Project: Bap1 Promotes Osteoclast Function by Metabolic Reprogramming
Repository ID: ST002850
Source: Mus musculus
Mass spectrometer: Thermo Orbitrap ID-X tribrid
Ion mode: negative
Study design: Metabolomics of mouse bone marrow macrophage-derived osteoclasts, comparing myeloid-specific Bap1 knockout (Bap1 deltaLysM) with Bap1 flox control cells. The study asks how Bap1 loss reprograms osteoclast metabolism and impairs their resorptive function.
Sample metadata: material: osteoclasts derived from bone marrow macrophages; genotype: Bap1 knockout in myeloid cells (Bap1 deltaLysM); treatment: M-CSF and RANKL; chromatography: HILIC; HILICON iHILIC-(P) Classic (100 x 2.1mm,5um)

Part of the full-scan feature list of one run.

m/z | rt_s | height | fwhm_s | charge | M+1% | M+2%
147.043 | 352 | 2.9e4 | 8 | - | - | -
98.025 | 352 | 2.8e4 | 19 | - | - | -
568.213 | 352 | 2.2e4 | 7 | - | - | -
293.099 | 352 | 1.9e4 | 5 | - | - | -
146.052 | 352 | 1.6e4 | 8 | - | - | -
76.520 | 352 | 1.5e4 | 8 | - | - | -
306.093 | 352 | 1.3e4 | 8 | - | - | -
96.977 | 352 | 1.3e4 | 8 | - | - | -
115.051 | 352 | 1.2e4 | 63 | - | - | -
82.041 | 352 | 1.0e4 | 34 | - | - | -
146.054 | 352 | 1.0e4 | 5 | - | - | -
95.025 | 352 | 9.8e3 | 8 | - | - | -
228.099 | 352 | 8.4e3 | 10 | - | - | -
82.030 | 352 | 8.4e3 | 8 | - | - | -
664.119 | 352 | 8.0e3 | 10 | - | - | -
184.002 | 352 | 6.5e3 | 14 | - | - | -
84.009 | 352 | 5.2e3 | 27 | - | - | -
122.025 | 352 | 5.1e3 | 32 | - | - | -
299.097 | 352 | 5.1e3 | 8 | - | - | -
267.073 | 352 | 4.8e3 | 17 | - | - | -
116.025 | 352 | 4.4e3 | 38 | - | - | -
150.056 | 352 | 3.0e3 | 17 | - | - | -
142.041 | 352 | 2.8e3 | 15 | - | - | -
88.042 | 354 | 1.7e4 | 10 | - | - | -
231.062 | 354 | 7.2e3 | 8 | - | - | -
99.045 | 354 | 3.6e3 | 17 | - | - | -
136.051 | 354 | 2.0e3 | 21 | - | - | -
261.132 | 355 | 2.7e4 | 8 | - | - | -
130.065 | 355 | 1.8e4 | 8 | - | - | -
694.252 | 355 | 1.8e4 | 7 | - | - | -
316.039 | 355 | 1.6e4 | 8 | - | - | -
665.291 | 355 | 1.5e4 | 7 | - | - | -
93.046 | 355 | 9.3e3 | 17 | - | - | -
408.186 | 355 | 8.2e3 | 7 | - | - | -
381.112 | 355 | 5.7e3 | 10 | - | - | -
633.082 | 355 | 5.6e3 | 10 | - | - | -
644.262 | 355 | 4.5e3 | 7 | - | - | -
126.031 | 355 | 3.9e3 | 7 | - | - | -
113.061 | 355 | 2.4e3 | 19 | - | - | -
365.115 | 357 | 3.3e4 | 9 | 1 | 8 | -
316.117 | 357 | 3.1e4 | 10 | 1 | 9 | -
299.102 | 357 | 2.5e4 | 10 | - | - | -
226.049 | 357 | 1.9e4 | 10 | - | - | -
181.027 | 357 | 1.9e4 | 10 | - | - | -
200.056 | 357 | 1.4e4 | 9 | - | - | -
131.059 | 357 | 1.4e4 | 12 | - | - | -
302.101 | 357 | 1.3e4 | 10 | - | - | -
633.090 | 357 | 1.1e4 | 9 | - | - | -
241.072 | 357 | 9.5e3 | 9 | - | - | -
239.082 | 357 | 9.5e3 | 7 | - | - | -
110.008 | 357 | 9.0e3 | 10 | - | - | -
323.028 | 357 | 7.7e3 | 9 | - | - | -
152.044 | 357 | 6.2e3 | 12 | - | - | -
125.001 | 357 | 5.5e3 | 9 | - | - | -
167.011 | 357 | 5.4e3 | 9 | - | - | -
442.126 | 357 | 4.3e3 | 7 | - | - | -
292.073 | 357 | 4.0e3 | 9 | - | - | -
98.025 | 359 | 2.2e4 | 7 | - | - | -
78.959 | 359 | 1.4e4 | 9 | - | - | -
309.040 | 359 | 1.2e4 | 9 | - | - | -
261.073 | 359 | 1.0e4 | 9 | - | - | -
243.062 | 359 | 8.8e3 | 9 | - | - | -
151.018 | 359 | 7.4e3 | 9 | - | - | -
403.555 | 359 | 5.3e3 | 7 | - | - | -
228.064 | 359 | 5.0e3 | 5 | - | - | -
274.105 | 359 | 4.0e3 | 7 | - | - | -
110.072 | 359 | 3.5e3 | 14 | - | - | -
171.011 | 359 | 2.5e3 | 9 | - | - | -
127.040 | 359 | 2.3e3 | 16 | - | - | -
245.087 | 361 | 8.9e3 | 9 | - | - | -
178.018 | 361 | 7.0e3 | 9 | - | - | -
213.017 | 361 | 5.1e3 | 7 | - | - | -
191.997 | 361 | 5.0e3 | 9 | - | - | -
154.016 | 361 | 4.6e3 | 7 | - | - | -
93.009 | 362 | 2.7e4 | 7 | - | - | -
324.051 | 362 | 6.8e3 | 11 | - | - | -
203.067 | 362 | 4.1e3 | 9 | - | - | -
156.030 | 362 | 2.3e3 | 36 | - | - | -
148.061 | 362 | 1.2e3 | 14 | - | - | -
130.051 | 364 | 2.2e4 | 14 | - | - | -
389.134 | 364 | 2.1e4 | 9 | - | - | -
793.177 | 364 | 6.1e3 | 7 | - | - | -
174.046 | 364 | 5.8e3 | 7 | - | - | -
174.045 | 364 | 5.7e3 | 14 | - | - | -
185.057 | 364 | 4.4e3 | 9 | - | - | -
771.127 | 364 | 4.3e3 | 7 | - | - | -
175.038 | 364 | 2.9e3 | 9 | - | - | -
794.165 | 364 | 2.3e3 | 7 | - | - | -
712.142 | 364 | 2.3e3 | 11 | - | - | -
131.035 | 366 | 2.8e4 | 12 | 1 | 16 | 10
154.012 | 366 | 1.8e4 | 14 | - | - | -
115.004 | 366 | 1.7e4 | 7 | - | - | -
287.050 | 366 | 1.4e4 | 11 | - | - | -
114.020 | 366 | 1.4e4 | 16 | - | - | -
167.997 | 366 | 3.9e3 | 9 | - | - | -
99.008 | 366 | 1.8e3 | 25 | - | - | -
156.001 | 366 | 1.2e3 | 18 | - | - | -
795.132 | 368 | 3.5e4 | 9 | 1 | 36 | -
113.036 | 368 | 1.3e4 | 11 | - | - | -
175.025 | 368 | 7.3e3 | 14 | - | - | -
